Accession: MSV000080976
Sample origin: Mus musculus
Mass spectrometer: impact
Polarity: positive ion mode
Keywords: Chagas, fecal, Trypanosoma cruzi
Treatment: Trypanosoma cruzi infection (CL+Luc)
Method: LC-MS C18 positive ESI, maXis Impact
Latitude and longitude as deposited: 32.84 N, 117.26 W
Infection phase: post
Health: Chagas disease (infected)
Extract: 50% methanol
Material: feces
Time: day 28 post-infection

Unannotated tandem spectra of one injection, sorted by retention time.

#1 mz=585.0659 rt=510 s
m/z 553.326,47;505.337,31;447.296,100;437.233,35;404.243,33;389.252,59;331.212,48;233.175,33;117.097,55;99.086,35

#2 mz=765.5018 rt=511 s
m/z 765.501,100;753.459,4;695.426,3;637.381,3;447.293,5;389.254,5;233.178,4;186.128,4;175.137,6;117.096,9

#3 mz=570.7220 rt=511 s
m/z 567.340,65;447.293,100;393.214,81;389.253,86;331.211,52;313.203,58;175.139,50;157.128,50;133.092,45;117.096,44

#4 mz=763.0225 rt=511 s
m/z 759.512,35;753.459,32;695.416,35;447.294,37;233.179,47;175.139,55;157.127,38;157.110,33;117.096,100;103.044,37

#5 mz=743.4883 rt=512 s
m/z 743.487,100;477.272,3;447.294,4;419.229,3;389.253,3;186.129,3;175.138,6;157.128,3;117.096,7;103.044,3

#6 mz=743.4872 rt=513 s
m/z 743.488,100;709.434,4;651.395,4;477.269,3;447.296,4;389.255,4;186.129,4;175.137,6;157.107,3;117.097,8

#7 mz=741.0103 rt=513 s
m/z 709.436,37;651.396,27;447.293,27;233.179,47;186.130,40;175.138,69;157.129,36;157.108,30;117.096,100;103.045,32

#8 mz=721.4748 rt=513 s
m/z 721.474,100;549.328,4;447.295,3;433.243,4;389.253,4;186.129,3;175.137,6;157.110,3;117.096,6;103.045,3

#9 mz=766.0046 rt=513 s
m/z 766.003,100;764.192,6;505.338,5;447.293,8;389.254,7;233.179,6;186.130,4;175.137,10;157.125,4;117.096,11

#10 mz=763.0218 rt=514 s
m/z 760.015,60;759.512,100;637.378,31;389.251,34;233.180,50;186.129,36;175.139,76;117.096,94;103.044,32;99.086,44

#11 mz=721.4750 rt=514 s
m/z 721.475,100;665.411,3;549.328,3;491.285,3;447.297,3;389.254,3;233.178,3;186.129,3;175.138,4;117.096,5

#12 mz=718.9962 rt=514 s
m/z 665.412,36;607.367,42;549.324,35;389.253,40;233.180,47;186.129,35;175.138,86;157.126,46;117.096,100;103.044,39

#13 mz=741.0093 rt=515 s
m/z 738.001,53;737.503,74;709.440,43;651.394,46;447.296,46;419.228,40;233.179,54;175.137,100;117.097,96;103.045,41

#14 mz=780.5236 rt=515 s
m/z 780.524,100;778.870,4;725.468,5;609.382,4;447.293,4;389.253,4;186.127,3;175.138,6;117.097,8;99.086,4

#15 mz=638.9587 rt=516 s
m/z 636.418,28;636.084,53;635.750,100;635.413,73;563.379,28;505.337,36;447.296,42;389.255,38;175.138,43;117.096,36

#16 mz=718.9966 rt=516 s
m/z 549.324,42;447.294,50;433.241,34;389.252,39;233.178,46;175.137,70;117.097,100;115.081,35;103.045,42;99.085,35

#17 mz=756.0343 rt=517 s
m/z 754.478,30;681.441,32;449.277,31;447.295,49;389.253,38;233.178,39;186.130,39;175.138,74;157.126,37;117.096,100

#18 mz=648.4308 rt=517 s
m/z 648.428,100;645.467,7;613.417,10;612.917,18;612.417,37;505.339,9;447.297,9;389.253,11;175.137,11;117.096,17

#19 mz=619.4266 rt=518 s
m/z 597.349,61;539.307,40;505.338,62;481.267,50;447.294,91;389.251,96;331.211,52;175.139,100;133.091,58;117.096,88

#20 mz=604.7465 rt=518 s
m/z 505.334,39;491.309,39;447.297,62;389.255,66;331.211,29;233.181,27;175.137,50;144.082,29;133.091,42;117.097,100

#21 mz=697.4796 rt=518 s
m/z 670.457,30;505.305,34;447.292,49;447.261,50;389.219,31;233.179,44;175.138,75;157.126,35;133.090,29;117.096,100

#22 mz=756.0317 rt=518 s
m/z 754.479,25;739.489,37;505.340,28;447.293,36;389.254,43;233.180,31;177.117,22;175.139,49;157.128,33;117.096,100

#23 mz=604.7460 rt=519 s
m/z 563.378,50;553.321,38;505.339,51;447.296,88;437.240,39;389.255,55;331.212,39;313.202,46;144.080,37;117.097,100

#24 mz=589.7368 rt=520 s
m/z 567.336,43;563.384,57;505.337,57;447.295,65;389.253,86;331.211,40;313.203,43;175.138,57;133.092,43;117.096,100

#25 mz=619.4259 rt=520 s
m/z 597.352,43;563.378,41;539.307,33;505.340,35;447.296,61;389.255,68;175.136,82;133.092,55;117.096,100;99.087,41

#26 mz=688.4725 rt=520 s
m/z 685.451,69;685.113,95;684.784,100;621.378,54;563.346,51;505.301,50;447.256,79;175.138,91;157.128,54;117.097,89

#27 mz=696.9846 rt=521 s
m/z 693.476,50;679.428,42;670.458,60;621.383,49;447.293,52;447.259,48;389.251,47;389.220,45;175.138,85;117.096,100

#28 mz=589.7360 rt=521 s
m/z 567.338,33;505.338,45;447.293,59;393.212,50;389.254,100;331.214,36;313.200,35;175.137,39;133.092,39;117.096,67

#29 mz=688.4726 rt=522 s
m/z 685.455,53;685.117,74;684.780,67;621.383,36;447.261,48;175.138,48;157.127,40;117.096,100;117.060,46;115.081,38

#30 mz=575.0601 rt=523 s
m/z 563.381,48;505.332,57;447.292,83;389.252,100;371.246,30;349.186,40;331.212,35;175.137,43;133.090,36;117.097,71

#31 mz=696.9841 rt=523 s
m/z 693.976,50;693.473,100;692.975,28;505.335,17;447.291,18;389.254,17;389.219,17;175.137,34;157.126,15;117.096,41

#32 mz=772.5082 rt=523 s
m/z 772.509,100;767.479,3;651.395,3;447.294,4;389.254,4;233.179,4;186.129,4;175.138,5;157.127,3;117.096,7

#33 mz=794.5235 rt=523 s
m/z 794.521,100;695.421,4;579.339,4;447.296,5;389.253,5;186.129,5;175.137,7;157.127,4;157.109,4;117.096,8

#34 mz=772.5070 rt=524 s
m/z 772.508,100;767.478,3;709.435,3;651.394,3;505.337,3;447.295,3;389.251,4;233.178,3;175.137,5;117.096,6

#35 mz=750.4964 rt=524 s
m/z 750.495,100;748.157,5;747.820,8;747.484,6;665.409,4;549.325,4;505.337,4;447.293,4;175.137,5;117.096,8

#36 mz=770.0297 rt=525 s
m/z 709.438,38;593.354,35;505.338,35;447.295,44;233.178,35;186.129,40;175.138,87;157.127,43;117.096,100;115.080,33

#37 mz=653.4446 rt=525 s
m/z 641.373,40;505.334,58;447.296,64;389.255,62;177.118,36;175.136,89;144.082,34;133.090,42;117.096,100;115.080,36

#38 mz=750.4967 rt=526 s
m/z 750.495,100;748.153,5;747.817,7;747.487,6;665.409,3;607.367,4;447.294,3;389.252,4;175.138,5;117.097,5

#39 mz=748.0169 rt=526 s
m/z 723.447,36;505.333,34;447.295,46;433.244,38;389.253,46;233.179,51;186.128,41;175.137,68;117.096,100;103.044,36

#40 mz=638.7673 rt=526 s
m/z 563.376,56;505.334,55;447.292,62;389.252,98;233.179,52;177.117,61;175.138,86;133.092,100;117.097,100;89.067,63

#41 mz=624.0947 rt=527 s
m/z 622.027,100;621.411,18;563.375,20;505.330,19;175.136,27;133.091,33;117.096,38;115.080,16;99.087,18;89.066,30

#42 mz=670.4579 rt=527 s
m/z 670.458,100;621.417,4;563.379,5;505.337,5;447.294,8;389.254,7;331.213,3;313.202,3;175.138,4;117.096,6

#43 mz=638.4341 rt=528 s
m/z 597.346,50;563.376,40;539.306,44;505.334,59;447.296,100;389.253,61;175.138,72;133.092,50;117.096,82;99.086,38

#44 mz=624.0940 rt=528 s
m/z 622.031,100;621.070,27;563.379,29;505.341,29;447.294,36;389.253,33;175.137,40;133.091,40;117.097,54;89.065,26

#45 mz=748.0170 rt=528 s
m/z 745.014,52;744.508,74;447.298,40;433.245,36;389.255,37;186.128,38;175.138,69;157.127,39;117.096,100;115.081,34

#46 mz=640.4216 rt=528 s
m/z 640.420,100;597.348,6;563.376,6;539.302,5;505.336,8;447.296,12;389.252,9;175.137,5;133.090,5;117.096,12

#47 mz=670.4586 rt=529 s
m/z 670.458,100;621.420,3;563.379,4;505.337,5;447.295,8;389.254,6;331.212,3;175.138,4;157.108,2;117.097,6

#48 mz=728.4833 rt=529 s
m/z 728.482,100;679.429,3;563.344,3;505.300,4;447.289,3;389.252,4;389.216,3;186.128,3;175.137,4;117.097,7

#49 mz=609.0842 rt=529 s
m/z 567.338,34;563.377,50;505.336,48;447.292,47;393.216,39;389.252,75;175.136,74;133.090,54;117.096,100;89.064,34

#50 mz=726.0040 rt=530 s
m/z 679.426,48;505.301,42;447.262,44;389.253,56;389.219,43;186.129,42;175.138,80;157.126,40;117.097,100;117.060,42

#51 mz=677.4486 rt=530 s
m/z 677.446,100;675.112,12;674.777,15;674.443,28;674.112,13;642.436,9;641.938,19;641.436,30;175.137,10;117.096,17

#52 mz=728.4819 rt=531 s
m/z 728.481,100;679.422,3;621.384,3;563.345,3;505.332,3;447.293,4;389.252,4;175.138,6;117.096,6;117.060,4

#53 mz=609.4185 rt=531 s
m/z 563.376,51;505.336,63;447.294,96;393.213,71;389.252,89;233.181,37;177.116,37;175.137,64;133.091,56;117.097,100

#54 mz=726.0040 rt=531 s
m/z 722.488,44;699.481,42;505.303,42;447.289,62;447.260,59;389.252,61;389.218,50;233.178,54;175.138,90;117.096,100

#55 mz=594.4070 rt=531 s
m/z 563.373,34;505.329,56;447.292,96;389.251,88;331.211,43;313.202,35;233.178,34;175.138,57;133.092,41;117.096,100

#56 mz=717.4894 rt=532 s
m/z 714.486,47;563.339,43;447.259,47;389.219,46;175.139,100;157.128,60;117.098,99;117.059,52;108.092,43;87.050,44

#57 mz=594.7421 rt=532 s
m/z 581.356,55;563.372,50;505.337,78;447.292,90;389.254,100;349.186,46;313.201,41;175.138,73;133.090,49;117.096,95

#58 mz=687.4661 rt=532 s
m/z 685.451,37;629.418,41;393.210,38;177.116,40;175.137,69;157.127,61;133.091,73;117.097,100;99.086,57;89.066,37

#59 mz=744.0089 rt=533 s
m/z 744.007,100;742.475,5;651.435,5;593.389,4;505.338,4;447.294,5;389.256,5;233.180,5;175.137,7;117.097,9

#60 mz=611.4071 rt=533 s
m/z 611.404,100;563.376,10;505.337,14;498.310,8;447.296,23;393.212,12;389.251,20;313.201,8;175.137,15;117.096,16
